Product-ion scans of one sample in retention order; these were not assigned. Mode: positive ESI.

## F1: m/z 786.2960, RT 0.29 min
85.077 5
91.890 8
201.032 7
213.032 6
284.032 5
370.092 13
398.089 12
568.161 8
569.152 21
601.614 6
741.237 100

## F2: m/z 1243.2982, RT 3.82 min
84.935 5
214.794 5
276.021 6
313.040 7
313.069 12
313.098 7
331.100 14
348.101 5
633.144 100
667.271 8
1018.244 6

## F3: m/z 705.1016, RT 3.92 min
168.911 6
263.109 8
357.975 7
373.972 18
374.979 38
375.987 13
387.953 30
391.983 100
392.992 9
395.126 6
401.968 10
415.984 70
427.983 23
430.001 12
441.997 18
457.993 13
500.006 6
502.021 6
518.015 73
700.862 6

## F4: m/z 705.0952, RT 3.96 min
79.065 5
98.963 6
289.130 5
313.069 9
313.099 8
345.978 7
357.977 9
373.973 24
374.980 50
375.987 11
387.952 32
389.967 8
391.983 100
392.028 9
392.990 19
401.965 11
411.991 5
415.983 82
427.982 24
429.997 12
441.996 26
457.995 14
469.992 6
500.007 7
518.015 79
585.291 6
632.610 7
679.943 5

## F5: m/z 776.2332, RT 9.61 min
91.058 54
114.074 4
149.045 21
167.056 21
223.064 26
225.043 24
239.095 5
266.999 4
268.979 16
281.051 15
283.031 6
285.010 55
297.082 8
299.062 79
303.021 6
312.689 8
312.721 7
324.989 5
341.019 4
342.998 5
344.976 4
355.070 100
359.029 52
371.102 28
373.081 8
415.037 6
429.089 24
445.120 8

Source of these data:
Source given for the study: Psychotria insularum
MS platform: Q Exactive
Preparation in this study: Samples incubated with metal mix (500 uM or 1 mM iron) and analysed by LC-MS/MS on a Q Exactive.
Sample: treatment: metal mix with iron, 500 uM; material: purified rutin; dose: 500 uM
Study: 10142020 Fe binding compounds
Accession: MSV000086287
